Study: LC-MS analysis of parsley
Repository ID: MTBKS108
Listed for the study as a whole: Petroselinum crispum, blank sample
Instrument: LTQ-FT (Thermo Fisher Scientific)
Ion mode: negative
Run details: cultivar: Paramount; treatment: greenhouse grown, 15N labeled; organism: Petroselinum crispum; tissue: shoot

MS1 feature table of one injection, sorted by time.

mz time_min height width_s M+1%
1025.3150 46.48 2.5e4 17 48
1011.2420 46.48 2.4e4 19 -
690.6688 46.48 2.1e4 23 -
529.2873 46.48 2.0e4 15 -
633.2405 46.48 1.9e4 17 -
1381.2939 46.48 1.8e4 17 -
1172.3074 46.52 2.6e4 15 109
695.2507 46.52 2.2e4 13 35
971.3058 46.52 2.0e4 13 46
480.4829 46.52 1.7e4 15 -
1469.3865 46.52 1.7e4 11 156
595.1577 46.56 8.8e4 17 -
656.1470 46.56 2.3e4 15 -
526.2436 46.56 2.3e4 19 -
657.1432 46.56 1.7e4 17 -
591.2665 46.60 6.3e4 17 26
1137.3327 46.60 6.3e4 13 52
629.1281 46.60 2.4e4 19 -
727.1731 46.60 2.0e4 17 34
1005.2532 46.63 6.4e4 26 43
1187.3700 46.63 2.6e4 10 55
697.3652 46.66 9.3e4 21 34
605.1883 46.66 5.7e4 16 24
703.2824 46.66 3.0e4 14 40
526.2314 46.66 2.6e4 24 -
655.2555 46.66 2.5e4 42 39
1107.3210 46.66 2.2e4 12 50
1199.3468 46.66 1.8e4 12 55
367.1038 46.69 8.6e4 16 16
549.2198 46.69 5.8e4 14 24
897.2678 46.69 3.7e4 25 44
901.2056 46.69 2.4e4 20 47
931.2161 46.69 2.3e4 16 48
1013.3165 46.69 1.8e4 40 55
566.3268 46.69 1.7e4 11 -
1033.2838 46.72 7.5e4 13 50
325.0933 46.72 6.2e4 15 18
939.2785 46.72 4.7e4 13 51
1229.2858 46.75 5.6e4 11 50
931.4409 46.75 3.6e4 15 -
1135.2803 46.75 3.0e4 11 58
487.1827 46.79 4.4e4 14 27
581.6339 46.79 2.5e4 8 -
1331.2803 46.79 2.3e4 10 65
767.2041 46.79 2.3e4 14 29
526.2412 46.79 2.1e4 8 -
650.0600 46.79 2.1e4 10 -
933.2680 46.79 2.0e4 14 55
651.1571 46.82 5.4e4 12 33
721.3684 46.85 3.6e4 15 32
1223.3047 46.85 2.7e4 8 156
650.0327 46.85 2.5e4 31 -
736.7017 46.85 1.9e4 36 -
552.5342 46.85 1.8e4 33 -
929.2943 46.85 1.7e4 17 -
325.1297 46.85 1.7e4 15 -
1083.3577 46.89 8.2e4 13 47
1289.3048 46.89 7.5e4 11 57
465.2711 46.89 2.3e4 15 -
1059.4312 46.89 1.7e4 11 69
650.0505 46.92 2.5e4 20 -
552.5426 46.92 1.9e4 18 -
1484.3895 46.97 6.9e4 12 144
299.0566 46.97 6.3e4 22 17
656.1468 46.97 3.7e4 16 68
641.1628 46.97 3.5e4 20 -
593.1333 46.97 2.5e4 18 -
1469.3853 46.97 2.2e4 14 142
1187.8146 46.97 1.8e4 12 -
1381.3192 46.97 1.7e4 28 -
841.4077 47.01 7.4e4 22 39
565.3236 47.01 7.4e4 14 32
371.1717 47.01 3.0e4 14 23
519.3183 47.01 2.5e4 14 45
1262.3109 47.01 2.3e4 24 40
736.7135 47.01 2.0e4 20 -
629.1278 47.05 2.9e4 22 -
617.2454 47.05 2.0e4 18 -
607.3342 47.05 1.9e4 18 -
623.2558 47.09 3.8e4 18 29
767.3712 47.09 3.6e4 23 -
613.9352 47.09 2.2e4 52 -
979.3105 47.09 1.8e4 22 -
623.1618 47.13 4.3e4 48 -
633.1830 47.13 3.8e4 18 37
621.2404 47.13 2.9e4 14 42
1051.3678 47.13 2.8e4 14 58
1067.3637 47.13 2.0e4 15 45
581.6038 47.13 1.8e4 20 -
1073.3735 47.16 9.8e4 12 49
1085.3728 47.16 6.4e4 11 47
567.3392 47.16 3.2e4 23 31
839.1531 47.16 2.0e4 15 41
575.2356 47.16 1.7e4 14 37
1043.3621 47.19 2.2e4 13 66
637.2454 47.19 2.0e4 22 -
698.3686 47.19 2.0e4 17 25
447.0938 47.19 1.9e4 11 -
429.2137 47.19 1.7e4 17 -
899.4135 47.22 1.0e5 9 43
